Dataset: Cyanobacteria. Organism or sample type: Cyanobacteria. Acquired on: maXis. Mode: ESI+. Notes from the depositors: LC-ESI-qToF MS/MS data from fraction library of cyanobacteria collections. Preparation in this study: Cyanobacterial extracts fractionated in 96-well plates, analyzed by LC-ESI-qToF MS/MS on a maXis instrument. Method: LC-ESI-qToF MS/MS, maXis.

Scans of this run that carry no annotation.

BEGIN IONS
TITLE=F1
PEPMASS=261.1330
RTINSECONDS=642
187.117 466
206.942 533
259.079 573
259.119 506
259.188 573
259.286 999
END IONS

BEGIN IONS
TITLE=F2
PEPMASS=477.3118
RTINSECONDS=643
147.117 243
199.125 270
206.885 238
235.144 211
242.296 248
256.302 365
267.237 211
270.308 243
337.155 211
343.127 270
409.045 201
413.267 285
433.204 254
446.439 201
473.565 222
474.324 217
475.315 222
477.309 999
END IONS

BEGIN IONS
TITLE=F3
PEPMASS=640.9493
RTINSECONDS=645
215.045 113
226.950 118
228.019 181
254.287 123
284.271 118
311.291 189
430.909 169
506.316 242
507.828 138
576.893 138
626.416 136
636.714 118
637.317 199
637.899 133
638.302 128
638.399 118
639.410 357
640.946 999
END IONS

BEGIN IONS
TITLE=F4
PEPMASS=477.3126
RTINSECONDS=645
175.097 342
226.949 780
256.300 647
270.324 342
274.944 400
324.316 380
337.175 400
365.714 400
407.297 333
413.264 428
439.378 342
441.378 371
474.307 380
475.330 609
475.778 409
477.314 999
END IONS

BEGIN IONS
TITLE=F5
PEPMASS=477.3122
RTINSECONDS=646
133.082 392
143.085 333
154.997 377
166.055 392
228.229 444
242.289 392
271.831 274
337.158 444
346.784 274
350.198 318
364.935 355
401.363 333
419.245 318
446.289 355
474.350 274
475.327 999
475.800 400
477.311 807
END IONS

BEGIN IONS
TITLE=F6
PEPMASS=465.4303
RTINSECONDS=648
148.853 95
158.965 91
167.033 73
226.950 127
242.282 81
243.295 95
247.106 77
280.929 100
320.232 79
326.872 79
395.353 83
405.319 73
428.726 77
433.403 73
463.299 183
463.499 75
463.790 96
465.428 999
END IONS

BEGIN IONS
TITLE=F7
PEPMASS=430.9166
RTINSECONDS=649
70.011 44
96.042 44
129.984 44
158.962 67
184.889 41
226.951 999
227.021 43
242.299 48
252.875 69
266.795 55
292.133 43
320.863 66
362.934 73
365.177 60
387.988 41
415.254 42
428.723 54
429.322 136
END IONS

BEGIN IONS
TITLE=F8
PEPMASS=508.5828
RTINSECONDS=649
120.064 85
193.017 89
236.137 96
284.290 80
306.898 102
309.112 89
371.165 105
423.173 92
430.917 82
433.014 89
437.232 92
441.300 80
465.360 83
471.343 83
500.495 82
505.411 102
506.562 194
508.581 999
END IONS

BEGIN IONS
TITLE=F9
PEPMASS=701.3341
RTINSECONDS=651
158.966 41
226.953 190
362.926 79
430.915 296
498.900 97
541.222 90
555.233 48
556.243 122
557.248 64
566.883 47
634.871 45
655.291 60
656.292 78
657.301 103
658.313 45
698.979 49
699.021 44
701.330 999
END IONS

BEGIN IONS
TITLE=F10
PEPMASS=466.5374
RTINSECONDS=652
158.963 38
184.878 40
240.178 43
242.295 54
291.255 39
303.795 35
332.360 39
362.932 45
381.332 39
384.154 44
385.298 45
421.360 42
423.274 35
450.484 44
460.059 46
463.310 36
464.307 41
466.534 999
END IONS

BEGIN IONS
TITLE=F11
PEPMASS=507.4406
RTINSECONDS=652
122.091 23
154.977 22
155.064 23
284.290 19
308.303 19
329.243 21
371.169 42
373.160 18
400.469 30
441.303 30
446.404 34
475.303 19
483.495 19
488.510 19
489.778 23
504.800 19
505.422 42
507.437 999
END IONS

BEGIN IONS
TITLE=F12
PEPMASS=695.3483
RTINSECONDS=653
423.464 90
502.365 86
503.377 433
506.396 105
521.429 93
549.427 336
550.435 118
556.908 95
575.415 177
593.432 999
594.434 630
595.443 124
613.613 80
650.474 104
675.417 86
691.627 121
693.426 246
693.652 123
END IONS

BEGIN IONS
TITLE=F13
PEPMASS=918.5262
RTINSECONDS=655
108.139 533
159.053 558
227.069 999
335.330 575
363.118 691
438.740 683
580.563 641
639.621 466
665.632 566
762.865 591
763.851 516
832.888 491
874.976 832
899.000 983
900.015 774
901.007 699
901.981 483
917.026 808
END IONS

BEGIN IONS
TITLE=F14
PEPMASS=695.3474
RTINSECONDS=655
227.069 182
236.251 133
423.100 202
493.377 126
503.509 362
504.517 148
549.574 492
550.573 291
558.563 145
565.566 172
575.565 236
576.569 145
593.587 999
594.588 512
595.607 155
649.641 249
691.864 133
693.608 731
END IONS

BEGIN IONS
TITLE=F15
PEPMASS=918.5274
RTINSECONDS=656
219.136 314
226.964 531
368.173 691
370.169 331
494.583 405
507.526 371
516.320 394
523.617 354
559.285 348
582.254 360
585.307 400
608.303 365
854.488 354
900.460 679
902.447 999
902.542 611
903.585 320
916.593 320
END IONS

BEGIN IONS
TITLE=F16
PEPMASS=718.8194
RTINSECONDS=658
158.894 999
226.851 663
235.959 454
260.012 436
272.075 536
362.772 545
430.717 590
466.329 445
492.913 427
512.587 500
566.652 554
590.127 418
641.169 481
696.940 409
716.122 481
716.163 609
716.484 690
716.879 509
END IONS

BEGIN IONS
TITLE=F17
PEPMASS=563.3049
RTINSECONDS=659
142.909 308
158.928 415
226.901 999
294.871 345
362.849 777
430.819 737
434.140 282
435.156 227
447.120 181
462.136 276
517.147 187
521.175 202
535.159 268
536.152 184
560.263 247
560.314 245
561.218 224
561.272 268
END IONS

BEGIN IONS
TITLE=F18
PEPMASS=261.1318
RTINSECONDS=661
135.077 52
190.987 67
191.970 63
233.140 53
242.870 63
259.025 66
259.136 119
259.174 60
259.284 56
261.132 999
END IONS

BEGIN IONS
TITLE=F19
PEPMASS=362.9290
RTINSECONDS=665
90.997 67
101.852 73
112.984 96
143.075 72
159.003 999
179.134 70
198.063 70
208.928 68
227.007 795
228.010 64
234.256 96
251.276 59
278.216 60
293.288 72
315.269 59
347.421 93
360.311 88
361.325 93
END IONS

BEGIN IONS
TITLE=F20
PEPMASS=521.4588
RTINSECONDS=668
521.456 999
END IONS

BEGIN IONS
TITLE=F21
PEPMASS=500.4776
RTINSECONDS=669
79.869 93
99.075 83
109.101 174
111.116 162
123.124 86
147.895 91
158.964 230
189.162 107
226.952 999
235.245 84
362.925 167
428.435 107
445.438 441
456.832 84
463.447 86
497.575 266
498.273 97
498.576 116
END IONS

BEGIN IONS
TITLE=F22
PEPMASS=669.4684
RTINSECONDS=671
149.888 19
199.175 21
203.081 23
226.952 82
235.125 28
311.310 25
362.923 27
430.912 41
432.363 20
498.895 36
499.919 20
634.960 22
666.705 21
666.999 30
667.431 24
667.492 56
667.785 20
669.463 999
END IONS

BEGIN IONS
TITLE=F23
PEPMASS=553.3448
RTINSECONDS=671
173.129 40
183.096 44
252.193 42
298.344 44
311.000 39
402.334 41
413.472 37
417.903 39
441.216 126
442.213 59
479.534 38
497.277 999
498.281 458
499.285 139
537.576 39
539.719 41
550.630 87
551.359 78
END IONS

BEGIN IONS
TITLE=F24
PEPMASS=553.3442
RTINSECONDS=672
226.949 69
284.291 46
358.717 46
385.158 46
418.921 45
441.214 241
442.224 113
458.767 53
495.485 47
497.277 999
497.729 45
498.281 409
499.282 64
507.289 54
519.486 44
550.618 125
551.347 177
551.838 45
END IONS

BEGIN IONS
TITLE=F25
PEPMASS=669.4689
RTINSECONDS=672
158.965 56
162.017 29
226.952 99
284.275 36
352.327 38
362.922 72
363.380 31
422.325 28
437.164 31
582.935 42
634.875 30
640.927 31
666.063 32
667.271 29
667.429 78
667.496 44
667.605 38
669.465 999
END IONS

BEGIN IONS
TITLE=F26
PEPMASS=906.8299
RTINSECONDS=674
226.950 846
466.249 177
534.264 158
537.221 424
538.234 268
555.239 224
556.237 305
566.886 143
581.218 358
582.272 145
587.264 332
599.230 232
613.241 403
631.252 999
632.249 628
634.876 202
903.556 175
904.570 270
END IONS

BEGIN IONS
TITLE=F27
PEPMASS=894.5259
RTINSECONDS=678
226.951 184
247.212 51
294.939 82
437.211 70
447.929 58
494.567 66
756.258 54
756.691 53
791.447 109
809.466 139
810.464 63
811.442 51
890.579 98
891.310 55
891.558 59
891.707 82
892.537 119
894.520 999
END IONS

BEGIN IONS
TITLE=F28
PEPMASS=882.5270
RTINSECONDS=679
226.950 171
306.242 300
531.238 437
532.248 165
536.239 139
548.240 208
549.248 471
550.263 122
559.232 269
591.261 999
592.271 143
608.254 198
609.270 586
864.508 223
866.514 181
869.550 122
878.515 131
882.525 208
END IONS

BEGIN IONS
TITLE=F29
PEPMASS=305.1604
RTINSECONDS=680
198.124 104
220.804 78
290.164 82
303.061 68
303.106 78
303.149 57
305.159 999
END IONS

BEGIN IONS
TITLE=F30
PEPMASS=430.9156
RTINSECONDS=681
90.958 74
135.055 47
153.023 41
158.928 207
175.090 51
203.108 45
226.902 999
227.904 65
294.876 62
318.799 66
362.842 60
363.187 53
365.044 46
427.191 40
428.211 63
428.275 57
429.221 59
429.278 141
END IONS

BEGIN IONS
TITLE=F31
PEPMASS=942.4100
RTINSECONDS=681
226.901 374
280.049 361
494.459 184
495.454 195
498.798 256
504.753 226
523.471 165
740.297 179
757.244 171
775.264 239
776.252 182
807.307 157
809.321 168
860.292 476
862.283 490
863.299 173
938.259 182
940.201 999
END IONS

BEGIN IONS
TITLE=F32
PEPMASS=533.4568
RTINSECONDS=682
226.901 626
235.074 202
362.845 197
400.914 193
438.780 262
465.111 193
465.982 223
469.197 240
469.260 999
492.920 197
496.701 193
530.408 343
530.469 240
530.900 210
531.266 382
531.311 202
531.343 617
531.450 386
END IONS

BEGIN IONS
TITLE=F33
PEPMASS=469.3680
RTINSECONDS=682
175.147 133
200.910 112
223.132 123
226.905 123
263.066 115
265.900 123
294.877 104
303.981 99
308.201 136
336.855 130
336.909 112
358.054 102
461.038 104
466.204 219
466.240 123
466.428 999
467.434 756
467.682 123
END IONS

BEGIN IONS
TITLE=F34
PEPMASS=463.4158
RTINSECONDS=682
62.887 133
120.061 124
158.930 250
195.089 164
219.052 121
226.132 111
226.903 380
228.857 127
243.818 139
370.228 136
375.376 145
423.345 130
428.124 139
443.289 204
460.197 124
460.317 133
461.292 999
461.436 121
END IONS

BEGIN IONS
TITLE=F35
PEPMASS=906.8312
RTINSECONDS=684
158.968 265
226.951 887
498.895 425
511.246 275
537.225 771
538.232 384
555.236 921
581.219 668
582.219 356
587.261 624
613.241 528
625.262 269
631.247 999
632.255 674
634.866 275
835.639 312
903.560 515
904.567 337
END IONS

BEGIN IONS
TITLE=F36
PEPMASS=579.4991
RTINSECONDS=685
142.938 41
243.191 22
254.281 23
270.290 20
273.157 20
284.288 24
480.505 22
493.391 22
503.516 33
539.321 75
540.318 39
541.310 19
559.468 25
575.467 20
576.891 25
577.482 139
577.838 32
579.494 999
END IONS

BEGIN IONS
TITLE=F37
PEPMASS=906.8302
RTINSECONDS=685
158.961 194
226.953 324
362.923 233
537.222 999
538.228 378
555.233 437
556.241 297
566.888 293
581.210 313
582.217 257
587.259 307
613.237 287
631.249 892
632.249 558
702.856 184
836.652 178
903.565 196
904.554 317
END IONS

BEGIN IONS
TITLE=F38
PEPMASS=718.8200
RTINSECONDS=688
90.954 355
176.894 339
181.119 363
226.899 793
315.168 421
326.815 347
328.223 396
362.841 371
369.188 487
430.807 594
445.790 363
495.460 355
498.790 347
551.181 371
650.291 504
699.181 363
715.151 355
716.627 999
END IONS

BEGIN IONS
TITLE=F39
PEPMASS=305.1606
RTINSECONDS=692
133.063 54
235.130 109
284.757 54
303.118 67
303.149 59
305.157 999
END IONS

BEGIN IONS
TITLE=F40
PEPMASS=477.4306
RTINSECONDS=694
102.087 130
166.914 125
167.074 122
203.112 98
208.948 115
227.978 108
228.236 103
256.210 115
256.264 276
284.307 144
326.341 96
340.352 113
413.261 101
471.319 118
472.063 101
475.297 103
475.332 139
477.428 999
END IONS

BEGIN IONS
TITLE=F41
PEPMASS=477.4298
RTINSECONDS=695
102.114 568
133.019 641
172.216 493
227.009 543
228.286 999
273.099 629
275.215 617
282.882 444
340.010 641
364.266 543
364.733 617
365.894 518
411.310 629
416.506 518
474.470 543
475.368 617
475.419 518
475.555 728
END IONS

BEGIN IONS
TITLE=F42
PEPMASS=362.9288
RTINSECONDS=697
70.098 52
91.023 56
130.057 60
159.045 708
184.980 50
207.199 51
227.067 999
228.067 86
228.229 46
229.078 55
302.330 52
305.321 52
308.799 68
323.129 66
360.356 48
360.409 106
361.285 58
361.328 139
END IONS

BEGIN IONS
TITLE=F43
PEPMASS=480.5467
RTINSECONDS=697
52.026 500
155.108 513
159.042 578
210.248 526
227.067 999
244.064 486
265.043 526
327.214 631
337.315 486
395.354 657
401.206 657
404.358 526
413.205 578
413.472 723
441.526 828
477.674 486
478.527 473
478.760 565
END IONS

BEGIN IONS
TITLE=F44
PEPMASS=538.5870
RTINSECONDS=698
143.152 97
227.077 118
265.076 103
266.101 186
337.096 164
365.244 93
405.123 146
434.477 101
491.058 99
492.803 211
493.808 111
495.816 101
506.506 109
535.545 154
535.736 407
536.610 136
536.740 448
536.876 999
END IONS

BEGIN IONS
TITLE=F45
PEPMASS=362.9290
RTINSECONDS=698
73.912 49
130.054 41
149.094 44
157.076 48
159.043 526
160.047 44
185.168 49
227.065 999
228.070 77
249.224 40
253.009 41
275.279 50
295.329 38
303.302 51
320.345 47
359.398 42
361.330 79
361.412 181
END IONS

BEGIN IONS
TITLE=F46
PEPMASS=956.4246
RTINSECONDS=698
201.060 140
227.063 296
238.229 255
351.360 175
653.607 169
654.612 145
708.675 175
789.838 255
869.792 185
871.794 150
872.816 207
873.773 177
874.934 545
875.931 231
876.928 153
918.930 145
953.999 193
954.894 999
END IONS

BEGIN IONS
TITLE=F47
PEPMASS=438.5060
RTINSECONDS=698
121.154 999
130.131 572
142.034 493
193.836 532
215.202 613
224.168 479
266.080 546
315.324 586
371.348 599
372.340 532
390.852 572
426.507 653
430.380 679
435.209 506
END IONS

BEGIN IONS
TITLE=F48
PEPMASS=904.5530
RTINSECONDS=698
165.195 218
227.065 609
228.069 201
363.104 390
431.124 270
503.488 187
537.508 314
538.529 259
613.550 223
625.581 187
626.579 234
631.554 207
635.193 234
771.234 223
886.976 999
887.980 426
888.971 740
889.980 221
END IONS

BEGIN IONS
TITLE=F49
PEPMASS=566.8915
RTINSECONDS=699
91.023 109
159.042 486
159.209 86
227.064 999
229.068 95
287.291 89
295.087 189
353.423 86
363.108 449
367.115 95
431.129 290
435.473 134
485.508 86
491.491 99
548.857 86
563.814 163
564.877 103
566.893 109
END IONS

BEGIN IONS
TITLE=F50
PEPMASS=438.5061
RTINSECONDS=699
173.165 304
193.216 298
227.062 668
301.333 251
302.900 304
329.163 271
338.858 265
339.309 265
357.322 265
358.316 238
371.343 999
373.357 258
373.417 238
397.468 337
412.377 271
434.196 278
436.177 291
436.343 238
END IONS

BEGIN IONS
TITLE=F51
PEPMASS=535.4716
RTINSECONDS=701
227.008 114
258.943 39
363.019 63
377.266 42
402.035 70
471.912 69
474.361 40
490.553 71
492.662 99
493.729 42
516.755 43
520.317 39
532.498 36
532.669 52
533.464 150
533.582 999
533.717 48
533.949 95
END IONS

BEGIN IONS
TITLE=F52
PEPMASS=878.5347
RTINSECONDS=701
159.001 155
171.132 128
227.007 201
266.032 190
476.467 149
494.685 114
512.451 120
530.462 120
748.672 132
787.690 135
792.720 176
828.671 114
829.693 226
830.690 135
860.729 999
861.734 587
862.729 451
863.740 153
END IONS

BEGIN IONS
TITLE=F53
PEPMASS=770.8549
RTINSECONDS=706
156.995 155
158.964 462
226.952 999
239.238 107
277.192 117
353.310 112
362.927 466
430.913 802
432.931 112
469.930 128
498.901 393
556.850 117
566.888 528
634.866 370
699.446 130
705.409 144
768.522 155
768.671 149
END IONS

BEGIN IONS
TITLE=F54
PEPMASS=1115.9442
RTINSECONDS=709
535.470 999
536.476 302
537.474 56
603.457 255
604.461 77
605.458 53
END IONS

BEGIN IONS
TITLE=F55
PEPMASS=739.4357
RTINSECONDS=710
90.977 55
158.967 57
226.952 436
228.996 57
265.143 56
430.917 59
437.869 53
535.471 999
536.471 394
537.469 139
597.368 53
669.449 53
710.938 59
735.675 56
736.485 120
736.536 64
737.468 62
737.540 56
END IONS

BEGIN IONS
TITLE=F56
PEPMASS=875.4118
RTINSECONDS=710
145.017 133
158.964 176
181.043 100
217.123 133
226.950 979
361.197 174
362.927 585
363.149 109
430.926 104
535.471 999
536.476 405
537.470 139
592.291 100
661.430 115
703.850 107
811.559 122
860.524 148
873.104 126
END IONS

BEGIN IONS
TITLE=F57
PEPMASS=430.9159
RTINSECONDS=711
47.019 58
84.094 90
158.963 194
165.092 65
226.951 999
227.960 117
228.959 57
294.943 58
294.987 69
311.302 51
364.933 78
415.246 59
428.219 68
428.303 35
428.385 62
429.229 54
429.269 96
429.315 113
END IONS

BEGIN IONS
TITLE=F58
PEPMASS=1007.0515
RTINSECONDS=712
226.952 161
353.295 91
362.923 131
363.942 106
430.918 230
470.940 75
471.118 76
494.565 999
495.571 625
496.568 114
498.900 189
499.896 75
535.470 458
536.470 339
536.575 213
537.483 111
634.889 96
871.480 81
END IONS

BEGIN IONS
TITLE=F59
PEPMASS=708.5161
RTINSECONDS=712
383.139 113
439.200 345
440.201 150
495.265 925
496.269 274
497.273 92
551.328 458
552.331 230
553.328 77
607.398 242
608.394 153
663.452 999
664.455 600
665.457 95
705.420 81
706.348 74
706.506 95
708.508 761
END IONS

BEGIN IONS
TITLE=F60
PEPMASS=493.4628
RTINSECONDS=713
111.040 10
111.084 10
226.806 10
242.287 42
243.299 12
270.316 30
326.869 10
348.383 11
353.708 11
427.434 10
454.316 11
460.471 10
477.251 10
479.257 10
488.072 11
490.409 11
491.322 14
493.459 999
END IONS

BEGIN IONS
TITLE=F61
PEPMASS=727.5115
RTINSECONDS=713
685.437 999
686.440 404
687.443 108
688.448 21
727.506 22
END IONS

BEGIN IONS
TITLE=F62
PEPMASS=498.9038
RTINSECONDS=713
90.983 41
158.965 168
226.951 769
227.954 73
228.957 49
290.252 40
294.938 81
319.997 50
362.927 87
399.066 46
441.805 38
468.293 45
495.571 999
495.860 38
496.248 42
496.310 46
496.421 42
496.572 470
END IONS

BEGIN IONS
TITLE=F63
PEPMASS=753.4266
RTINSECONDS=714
94.066 43
158.965 66
226.952 79
244.261 47
282.058 49
320.867 43
385.214 46
419.253 52
456.844 49
685.438 999
686.305 44
686.439 556
687.440 166
709.369 54
710.386 68
711.382 54
726.474 60
751.519 54
END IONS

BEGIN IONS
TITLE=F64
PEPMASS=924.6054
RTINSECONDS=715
193.081 126
226.955 216
257.100 149
258.105 173
261.128 393
263.126 671
264.129 251
360.325 220
376.328 147
685.434 265
904.580 133
905.578 169
906.602 216
908.546 159
908.587 145
922.009 133
922.591 428
924.606 999
END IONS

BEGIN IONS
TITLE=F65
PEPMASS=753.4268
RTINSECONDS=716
94.067 58
226.949 100
362.937 49
394.206 57
409.191 67
419.249 49
466.142 51
493.464 51
655.150 54
685.436 999
686.439 713
687.438 265
709.377 66
711.388 84
712.385 54
751.517 108
753.426 104
753.434 109
END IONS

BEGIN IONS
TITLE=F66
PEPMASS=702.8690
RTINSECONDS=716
158.965 423
164.926 132
226.952 642
294.991 122
362.929 336
430.915 999
431.916 163
432.918 124
495.269 262
497.943 118
498.905 361
551.337 153
566.889 225
634.870 124
638.411 145
663.456 349
685.439 163
698.997 136
END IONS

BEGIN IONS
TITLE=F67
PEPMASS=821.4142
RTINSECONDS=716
155.163 90
160.131 150
161.108 208
226.954 244
270.983 110
274.908 116
430.915 128
447.912 102
488.335 142
605.881 110
649.447 98
685.436 999
686.436 554
687.430 104
687.441 122
688.445 106
786.051 96
819.604 98
END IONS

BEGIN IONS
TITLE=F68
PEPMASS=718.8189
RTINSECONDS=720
227.060 999
233.288 292
295.085 263
297.186 292
299.307 263
311.061 275
315.377 263
363.098 508
407.153 292
465.487 339
483.560 286
497.820 280
634.863 275
647.773 280
650.755 327
715.918 392
716.773 316
717.140 572
END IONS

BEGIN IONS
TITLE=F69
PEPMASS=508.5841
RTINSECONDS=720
178.963 444
184.972 505
187.147 494
200.196 414
227.059 484
235.241 394
241.213 525
271.117 494
301.931 545
331.409 394
371.332 999
375.426 464
436.466 444
438.436 494
441.505 414
477.490 565
505.560 636
506.790 464
END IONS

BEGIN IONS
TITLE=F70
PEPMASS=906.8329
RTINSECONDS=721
159.037 190
227.061 999
295.077 135
363.100 231
431.115 188
539.516 175
565.516 199
566.536 145
567.151 180
626.568 141
631.554 237
635.182 188
636.170 152
703.210 248
771.222 208
892.995 124
903.995 336
905.003 342
END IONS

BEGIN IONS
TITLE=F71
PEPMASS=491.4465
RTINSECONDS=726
175.114 47
192.902 44
216.917 44
242.287 192
261.113 44
270.316 83
328.676 45
365.248 49
371.221 46
394.675 43
426.075 55
447.086 47
485.475 45
486.932 44
489.310 65
489.429 76
489.492 45
491.446 999
END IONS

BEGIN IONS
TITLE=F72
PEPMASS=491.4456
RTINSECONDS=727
91.017 152
219.026 208
227.058 228
242.272 179
246.108 185
263.244 172
276.808 165
320.168 142
327.306 152
421.432 162
431.814 238
439.755 169
472.018 146
475.258 175
476.744 156
488.568 159
489.658 999
489.824 228
END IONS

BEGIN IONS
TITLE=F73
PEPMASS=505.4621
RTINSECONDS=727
184.975 999
185.977 539
227.052 460
270.145 473
301.312 500
321.020 578
371.346 473
387.467 592
389.040 828
437.448 513
438.444 486
441.326 552
457.496 618
463.768 526
502.726 539
502.763 434
503.524 447
503.576 513
END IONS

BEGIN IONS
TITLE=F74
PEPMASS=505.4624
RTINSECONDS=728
148.968 520
155.101 552
227.004 999
252.737 541
254.712 447
261.195 500
299.274 489
301.088 572
301.973 531
352.090 562
364.029 458
371.253 718
439.248 833
458.877 510
500.196 510
503.463 458
503.531 510
505.466 666
END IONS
